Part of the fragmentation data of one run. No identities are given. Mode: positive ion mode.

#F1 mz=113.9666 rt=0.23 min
#Mass	Rel. Int. (%)
90.9507	100
108.9597	49
90.9263	10
74.9417	5
89.9517	3

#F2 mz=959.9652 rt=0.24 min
#Mass	Rel. Int. (%)
959.9644	100
657.1394	17
175.1192	15
720.4999	13
574.8854	13
625.4590	12
276.9824	11
445.1222	11
116.0709	11
203.0903	11

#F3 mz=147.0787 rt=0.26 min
#Mass	Rel. Int. (%)
84.0471	100
84.0833	28
130.0525	14
102.0559	4

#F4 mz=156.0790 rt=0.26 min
#Mass	Rel. Int. (%)
110.0737	100
83.0627	43
82.0545	15
93.0475	11
156.0777	7
81.0471	7
95.0638	6
111.0555	4
123.0164	3

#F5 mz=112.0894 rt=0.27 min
#Mass	Rel. Int. (%)
95.0624	100
112.0903	28
83.0625	16
83.0163	11

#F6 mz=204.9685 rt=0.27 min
#Mass	Rel. Int. (%)
85.0314	100
84.0478	17
84.0842	8
89.9466	6
103.0416	5
104.1077	4
158.1286	4
114.0578	4
90.0936	4
124.0425	4

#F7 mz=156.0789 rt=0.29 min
#Mass	Rel. Int. (%)
110.0737	100
83.0634	45
93.0474	22
82.0553	21
156.0806	7
95.0642	6
81.0467	3
137.0471	2
84.0831	2

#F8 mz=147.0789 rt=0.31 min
#Mass	Rel. Int. (%)
84.0471	100
130.0522	19
84.0839	12
102.0570	4

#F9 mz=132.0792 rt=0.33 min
#Mass	Rel. Int. (%)
90.0575	100
132.0790	70
87.0568	17
86.1000	6
116.0773	4
85.0470	4
86.9957	3
102.9748	3
108.9861	3
108.9612	3

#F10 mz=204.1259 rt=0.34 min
#Mass	Rel. Int. (%)
85.0303	100
84.0467	32
204.1267	25
130.0598	16
90.9487	14
76.0429	13
121.0209	13
149.9845	13
144.1036	12
159.9756	12

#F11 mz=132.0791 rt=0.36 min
#Mass	Rel. Int. (%)
90.0576	100
132.0805	62
86.1008	27
87.0821	15
86.0655	8
90.9555	6
74.9789	6
84.0435	6
105.0025	6
87.0598	6

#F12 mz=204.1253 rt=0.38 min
#Mass	Rel. Int. (%)
85.0325	100
204.1264	30
144.1046	18
155.0798	15
84.0488	15
84.0837	13
133.0164	13
86.0140	12
143.0360	12
84.8903	11

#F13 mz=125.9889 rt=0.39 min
#Mass	Rel. Int. (%)
84.9626	100
102.9742	28
97.0059	10
102.9512	8

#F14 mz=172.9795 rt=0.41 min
#Mass	Rel. Int. (%)
84.9636	100
90.9513	49
118.9416	34
119.9521	25
102.9724	20
108.9664	20
128.9479	18
91.9510	18
102.9501	16
99.0022	16

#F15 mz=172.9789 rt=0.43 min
#Mass	Rel. Int. (%)
84.9619	100
128.9516	18
123.9447	16
154.9631	16
114.9698	16
136.9565	15
167.9814	15
102.9512	14
131.9778	14
119.9513	13

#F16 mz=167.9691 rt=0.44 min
#Mass	Rel. Int. (%)
84.9632	100
102.9720	56
138.9944	13
91.0566	12
126.9786	10
97.0571	10
140.9861	10
130.9899	9
86.9579	8
91.9455	8

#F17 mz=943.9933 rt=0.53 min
#Mass	Rel. Int. (%)
943.9909	100
691.7379	20
409.7993	16
339.9391	14
426.8612	12
568.7687	12
160.0399	11
510.0718	11
546.5121	11
823.8741	10

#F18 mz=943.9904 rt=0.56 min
#Mass	Rel. Int. (%)
943.9915	100
594.2800	14
525.3060	12
463.3723	12
884.0915	11
586.7487	11
116.8413	10
481.0437	9
136.0643	9
449.8486	9

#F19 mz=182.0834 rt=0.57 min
#Mass	Rel. Int. (%)
113.9671	100
91.0571	90
131.9752	88
136.0788	43
136.9567	40
97.9732	33
108.9591	25
115.9827	23
119.0519	21
90.9500	19

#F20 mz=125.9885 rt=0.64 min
#Mass	Rel. Int. (%)
84.9623	100
102.9719	25
90.9507	15
120.9860	8
120.9705	6

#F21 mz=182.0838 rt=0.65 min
#Mass	Rel. Int. (%)
97.9710	100
131.9751	95
113.9663	72
90.9504	42
136.9545	25
118.9444	23
115.9813	21
119.0520	10
96.9743	10
117.9487	10

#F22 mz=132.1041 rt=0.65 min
#Mass	Rel. Int. (%)
86.0991	100
84.9628	14
90.9486	10
132.1019	8
118.9391	6
87.1037	6
102.9488	5
88.9548	5
97.0648	5
108.9595	5

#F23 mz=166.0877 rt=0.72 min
#Mass	Rel. Int. (%)
120.0828	100
84.9625	68
103.0560	21
79.0563	9
107.0498	8
93.0690	8
91.0562	7
118.9467	7
136.9469	7
121.0890	6

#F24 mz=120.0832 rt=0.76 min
#Mass	Rel. Int. (%)
120.0830	100
103.0553	77
105.0467	22
95.0543	17
91.0567	11
93.0616	6
94.0646	5

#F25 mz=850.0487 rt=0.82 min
#Mass	Rel. Int. (%)
808.0085	100
693.9949	19
259.9459	18
185.9518	16
675.9841	14
183.9614	14
850.0438	14
175.9893	13
543.9557	13
619.6937	12

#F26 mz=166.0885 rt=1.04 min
#Mass	Rel. Int. (%)
120.0831	100
103.0564	34
84.9626	13
105.0469	9
79.0578	5
121.0863	5
91.0573	4
93.0737	4
95.0468	3
107.0515	3

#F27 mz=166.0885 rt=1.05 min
#Mass	Rel. Int. (%)
120.0832	100
103.0564	44
84.9619	16
93.0721	12
79.0574	10
91.0564	7
121.0880	5
102.9722	3
105.0457	3
107.0516	2

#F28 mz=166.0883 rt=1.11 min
#Mass	Rel. Int. (%)
120.0829	100
103.0567	36
84.9624	15
93.0735	6
121.0856	3
79.0573	3
95.0498	2
101.0006	2
131.0529	2

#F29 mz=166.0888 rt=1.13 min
#Mass	Rel. Int. (%)
120.0826	100
103.0566	46
84.9614	12
121.0879	10
120.9866	7
93.0729	5
105.0482	4
79.0560	4
131.0554	4
80.0579	4

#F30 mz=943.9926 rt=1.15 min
#Mass	Rel. Int. (%)
943.9894	100
237.7308	18
449.5175	18
615.2638	15
469.4622	15
624.7214	14
661.6192	14
652.8857	13
446.3510	13
355.9200	12

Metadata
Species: Mus musculus
Mass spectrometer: maXis
Material: ear tissue
Study: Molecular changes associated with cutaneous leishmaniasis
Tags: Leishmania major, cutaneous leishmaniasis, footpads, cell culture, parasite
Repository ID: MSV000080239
